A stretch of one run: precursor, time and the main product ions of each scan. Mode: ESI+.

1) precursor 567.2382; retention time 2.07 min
59.0618;11%,473.2731;2%,507.2743;1%,509.3825;2%,526.2352;4%,567.2386;100%

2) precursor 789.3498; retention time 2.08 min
282.2816;5%,301.1418;34%,455.1359;12%,511.2005;100%,532.3221;4%,603.5311;4%,604.5391;18%,789.3559;81%

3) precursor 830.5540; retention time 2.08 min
252.2655;1%,282.2794;28%,300.1899;1%,300.2904;19%,397.2161;1%,531.2776;5%,532.3327;2%,534.3462;1%,
830.5551;100%

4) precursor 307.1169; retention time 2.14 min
67.0564;10%,83.0464;5%,111.0429;2%,119.0832;9%,127.0487;4%,133.0636;54%,135.1120;7%,145.9181;2%,
146.1227;7%,219.1666;6%,220.1780;9%,248.1457;6%,248.1556;12%,289.2798;10%,290.1398;3%,290.1639;10%,
307.1147;100%

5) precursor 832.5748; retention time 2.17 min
284.2949;6%,302.3041;30%,531.2662;4%,553.2510;28%,554.2576;55%,832.5710;100%

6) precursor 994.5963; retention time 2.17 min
310.3083;4%,377.0931;10%,433.1528;17%,446.3050;4%,464.3149;100%,486.3043;4%,489.2161;58%,506.2426;24%,
531.2794;5%,580.3762;14%,865.3069;5%,921.3570;4%

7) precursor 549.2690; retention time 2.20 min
119.0855;40%,120.0885;16%,133.0642;9%,134.0679;3%,263.1276;12%,264.1312;9%,307.1168;4%,308.1204;4%,
377.0886;4%,397.2001;7%,398.2054;16%,411.1786;4%,412.1844;9%,489.2164;5%,531.2749;9%,532.2777;100%

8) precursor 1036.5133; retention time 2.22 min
119.0854;4%,397.2093;5%,506.3623;23%,531.2699;100%,548.3021;53%,719.3472;4%,1036.5105;69%

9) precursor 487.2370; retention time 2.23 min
176.9926;7%,217.0984;7%,235.1092;14%,281.0712;13%,426.2489;11%,443.2538;18%,444.2588;100%

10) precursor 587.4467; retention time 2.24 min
59.0636;75%,59.0747;14%,99.0941;7%,101.1111;8%,179.1234;8%,246.9339;9%,309.1735;10%,363.2776;16%,
363.2983;18%,372.2307;34%,373.2332;82%,441.2207;17%,445.3395;8%,447.2193;27%,486.2966;14%,488.2267;8%,
493.3583;38%,502.2760;17%,524.2361;33%,525.2435;78%,526.1821;100%,526.2325;19%,527.2356;39%,529.3962;9%,
552.3691;9%,569.2883;18%,570.4570;36%,587.4442;71%

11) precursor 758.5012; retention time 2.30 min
184.0712;3%,441.2085;47%,459.2203;4%,502.2607;81%,758.5044;100%

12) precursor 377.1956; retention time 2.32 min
98.9745;3%,149.0217;6%,195.1271;4%,217.0571;14%,256.9660;29%,261.0418;14%,268.2672;4%,274.9826;4%,
295.1964;100%,300.2376;3%,313.2096;13%,317.1872;37%,321.0279;5%,336.2196;25%,342.2173;3%,342.3205;4%

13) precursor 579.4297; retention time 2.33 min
301.1407;100%,301.2125;8%,534.2958;3%

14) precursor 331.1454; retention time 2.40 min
91.0554;3%,149.0236;5%,150.0258;3%,205.1008;12%,206.0887;3%,220.1240;80%,223.1458;5%,225.0670;4%,
234.1422;4%,235.1464;75%,236.1186;10%,237.1656;4%,251.1420;7%,252.9990;3%,281.1076;3%,313.1375;7%,
314.1476;7%,331.1459;100%

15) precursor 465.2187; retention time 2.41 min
119.0871;6%,131.0834;4%,167.0648;4%,197.0709;11%,220.1244;35%,223.1450;19%,225.0699;3%,235.1478;100%,
237.1620;18%,237.1783;6%,281.1012;4%,292.3028;7%,293.3027;41%,299.1199;5%,301.1396;6%,310.3118;8%,
311.3128;16%,313.1347;5%,331.1451;83%,391.2851;7%,447.3047;16%,447.3247;10%,465.2211;38%

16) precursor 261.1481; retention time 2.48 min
98.9743;100%,99.9746;38%,139.9984;13%,141.0026;13%,141.0315;17%,158.9949;37%,159.0320;34%,160.0356;30%,
200.0153;10%,200.9876;16%,201.0616;5%,220.1036;11%,244.1272;17%,244.1586;11%

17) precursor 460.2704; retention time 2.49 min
88.1159;1%,119.0847;33%,133.0623;1%,135.0779;11%,281.1360;7%,397.2030;4%,397.3240;1%,413.8966;2%,
415.2081;38%,415.2440;4%,417.2468;5%,419.1666;4%,419.1833;5%,425.2350;2%,425.3260;2%,443.2823;2%,
460.2700;100%

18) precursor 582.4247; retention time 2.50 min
184.0714;8%,506.3596;6%,524.3721;100%,582.4250;17%

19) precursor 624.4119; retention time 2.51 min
59.0613;15%,149.0211;1%,184.0710;1%,329.0123;1%,459.2307;2%,461.2555;2%,504.3079;2%,506.2820;2%,
524.3728;2%,562.3159;4%,564.1785;2%,565.3146;2%,566.3730;3%,606.4276;1%,607.4429;1%,624.4145;100%

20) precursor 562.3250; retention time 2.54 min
59.0657;1%,104.1085;3%,119.0846;3%,133.0743;2%,133.1033;2%,263.1300;1%,307.1213;2%,390.3756;1%,
397.1989;1%,411.2189;2%,441.2091;1%,502.2632;2%,503.2540;13%,506.2920;1%,531.2758;2%,545.2888;20%,
562.3260;100%

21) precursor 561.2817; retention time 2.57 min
59.0635;8%,59.0706;4%,459.2042;5%,478.0150;5%,501.1403;4%,520.2797;14%,525.8972;4%,544.2068;6%,
561.2836;100%

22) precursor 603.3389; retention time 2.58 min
59.0632;3%,324.2185;1%,473.3728;2%,542.2324;15%,586.3916;2%,603.3385;100%

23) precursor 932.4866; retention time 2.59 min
581.2446;10%,637.3071;100%,654.3329;53%,932.4840;15%

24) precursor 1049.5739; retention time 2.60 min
413.2653;45%,413.3229;24%,659.2871;38%,1049.5687;100%

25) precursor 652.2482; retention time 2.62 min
184.0766;14%,185.0871;9%,186.0807;4%,523.1428;5%,549.2509;5%,579.2250;5%,635.2944;100%,635.3731;4%,
637.2886;9%,652.2433;6%

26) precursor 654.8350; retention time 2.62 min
337.0241;6%,393.0864;6%,469.1181;4%,525.1800;19%,581.2426;60%,582.2473;13%,637.3054;100%,638.3112;48%

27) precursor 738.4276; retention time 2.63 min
102.0914;3%,102.1279;18%,525.1880;2%,581.2471;9%,637.3055;28%,659.2820;1%,738.4222;100%

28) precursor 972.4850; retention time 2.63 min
581.2425;13%,637.3051;100%,638.3112;8%,654.3314;39%,972.4829;33%

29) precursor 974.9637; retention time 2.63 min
581.2446;11%,637.3046;100%,638.3083;12%,639.3081;3%,654.3304;24%,655.3291;3%,659.2862;67%,660.2926;5%,
966.4487;5%,974.9615;88%

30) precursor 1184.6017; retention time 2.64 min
397.1982;5%,531.2744;100%,548.3009;17%,637.3047;6%,1184.6014;62%

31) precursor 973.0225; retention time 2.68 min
581.2444;14%,582.2449;6%,637.3067;100%,638.3108;53%,654.3333;36%,655.3364;20%

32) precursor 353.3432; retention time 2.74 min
69.0717;2%,74.0987;5%,75.1007;2%,95.0872;2%,97.1037;2%,109.1011;2%,123.1165;2%,137.1338;2%,
149.1271;2%,191.1808;2%,279.1660;1%,308.2961;43%,317.3206;3%,336.3216;14%,353.3475;100%

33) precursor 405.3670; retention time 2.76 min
59.0617;30%,149.0177;1%,149.0539;1%,301.1350;1%,324.2611;1%,347.2413;1%,360.9974;1%,370.3171;1%,
387.3290;2%,388.1896;2%,388.2119;1%,405.3691;100%

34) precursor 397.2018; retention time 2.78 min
85.0297;2%,105.0671;2%,107.0853;2%,113.0667;2%,117.0703;2%,119.0257;2%,119.0845;50%,133.0631;10%,
135.0789;8%,155.0322;2%,173.0367;2%,199.1139;2%,217.1258;2%,263.1294;24%,347.2994;2%,354.3556;3%,
379.3260;5%,397.2028;100%

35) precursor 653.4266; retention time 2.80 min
163.1124;4%,203.1495;2%,219.1741;53%,362.1611;4%,375.3244;8%,524.2697;11%,524.2972;5%,580.3403;6%,
580.3693;9%,636.2882;20%,636.4061;21%,653.4338;100%

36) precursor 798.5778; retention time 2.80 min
149.0215;16%,167.0318;6%,279.1575;8%,391.2827;100%,408.3162;4%,683.5842;4%,740.2989;3%

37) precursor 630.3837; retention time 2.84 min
100.1118;9%,119.0842;6%,133.0654;2%,135.0804;2%,263.1241;4%,307.1208;2%,357.0634;1%,397.1932;5%,
411.1911;2%,510.2825;4%,510.3091;5%,526.2533;6%,526.2832;1%,531.2781;34%,570.2736;1%,570.2963;2%,
630.3794;100%

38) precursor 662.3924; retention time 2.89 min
88.1130;7%,120.0539;1%,129.1011;1%,132.1141;2%,132.1376;2%,184.0717;2%,301.1393;1%,433.1511;2%,
442.2932;1%,449.2438;2%,461.2257;2%,466.3294;1%,482.4089;1%,504.2676;1%,547.4692;2%,552.2625;3%,
559.2068;2%,561.2483;2%,601.2089;3%,601.2368;2%,602.1915;3%,602.2120;1%,602.2475;18%,617.4604;1%,
645.3337;1%,645.4968;1%,653.8934;1%,662.3934;100%

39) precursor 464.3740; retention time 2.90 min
74.0967;100%,86.0954;5%,88.1088;4%,171.1363;5%,184.0738;15%,207.0306;4%,223.0629;19%,270.2424;8%,
279.1607;6%,292.2997;61%,310.3081;39%,390.2635;10%,390.2955;15%,405.2928;11%,429.3245;21%,429.3548;8%,
446.2966;67%

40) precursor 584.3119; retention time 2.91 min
131.0841;2%,159.0799;14%,175.0146;5%,219.1744;4%,231.0754;3%,253.1250;3%,483.1980;10%,526.2589;3%,
539.2583;69%,584.3173;100%

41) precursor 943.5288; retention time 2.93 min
413.2654;11%,553.2571;100%,943.5381;45%

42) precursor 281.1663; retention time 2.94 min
121.0274;4%,149.0236;53%,150.0262;77%,151.0281;100%,205.0834;3%,206.0900;7%,207.0900;15%,281.1671;26%

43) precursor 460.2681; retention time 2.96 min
88.1133;2%,119.0843;26%,129.0511;2%,135.0794;12%,153.0183;2%,167.1382;2%,195.1394;5%,281.1299;7%,
281.1478;9%,302.1508;3%,387.2588;9%,400.3073;3%,407.3312;4%,415.2164;52%,425.3247;11%,425.3555;2%,
443.3211;9%,443.3672;3%,460.2703;100%

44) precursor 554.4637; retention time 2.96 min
89.0594;2%,133.0846;5%,207.0308;5%,223.0630;17%,266.9989;10%,281.0529;10%,297.0840;4%,327.1945;2%,
343.3235;2%,355.0724;32%,371.1021;54%,372.1026;3%,419.1820;3%,420.1875;10%,519.1237;3%,537.1449;7%,
537.1766;2%,537.4393;33%,552.4952;3%,554.4645;100%

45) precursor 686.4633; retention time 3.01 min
113.1322;3%,149.0220;22%,167.0310;6%,205.0860;7%,279.1590;35%,391.2840;100%,408.3111;11%,613.2680;6%,
669.3332;30%,686.4603;18%

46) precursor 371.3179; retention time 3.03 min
59.0615;68%,73.0290;4%,83.0502;8%,88.1113;100%,101.0611;25%,111.0436;30%,129.0565;76%,147.0667;29%,
157.0959;4%,166.9512;27%,178.9989;16%,192.8912;4%,241.1764;32%,259.1894;14%,266.9531;19%,266.9979;14%,
268.2634;15%,268.9805;76%,353.3040;33%,353.3253;11%,354.3155;6%,354.3409;58%,355.0564;22%,355.0744;31%,
356.2096;22%

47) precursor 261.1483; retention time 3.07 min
88.1161;7%,98.9748;100%,99.9775;32%,140.0021;5%,149.0215;9%,158.9939;34%,159.0348;48%,159.9938;28%,
160.0444;29%,201.0641;27%

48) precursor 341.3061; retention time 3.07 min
59.0631;65%,85.0672;13%,95.0803;7%,123.1303;3%,152.0607;8%,163.1556;3%,165.0722;6%,167.1103;5%,
175.0115;4%,185.0901;6%,215.0307;10%,228.0939;11%,229.0389;7%,247.0512;4%,247.2309;11%,257.2523;7%,
265.0507;4%,265.0657;3%,296.2913;12%,296.3093;6%,301.1416;13%,304.9083;3%,309.2886;3%,323.2256;30%,
323.2386;11%,323.2465;5%,324.3254;16%,341.3105;100%

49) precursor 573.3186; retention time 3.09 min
119.0841;10%,133.0623;3%,133.1017;6%,135.0787;2%,157.1030;1%,161.1313;37%,263.1281;3%,263.1451;2%,
305.1698;3%,307.1185;3%,397.2010;4%,411.1764;4%,439.2623;5%,453.2251;3%,537.2414;1%,556.3155;3%,
556.3594;3%,573.3228;100%

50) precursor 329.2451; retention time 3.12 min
57.0724;1%,59.0623;1%,80.9745;1%,98.9826;16%,137.0976;1%,174.9903;7%,176.9895;3%,183.0579;1%,
227.1358;1%,251.0007;5%,252.1922;1%,252.9958;9%,269.2173;1%,270.1398;2%,294.2507;1%,311.2993;4%,
312.3222;3%,329.2410;100%

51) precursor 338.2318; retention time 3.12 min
59.0620;100%,60.0568;3%,60.0666;10%,60.0814;36%,101.0564;4%,123.1149;8%,137.1042;4%,149.0188;17%,
171.1415;6%,202.0503;3%,205.0870;11%,255.1380;9%,256.2632;7%,279.1548;22%,280.1000;12%,334.1665;10%,
336.1677;6%

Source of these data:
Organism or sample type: Mus musculus
Time: 24 weeks of age
Material: sciatic nerve
Strain: C57BL/6
Treatment: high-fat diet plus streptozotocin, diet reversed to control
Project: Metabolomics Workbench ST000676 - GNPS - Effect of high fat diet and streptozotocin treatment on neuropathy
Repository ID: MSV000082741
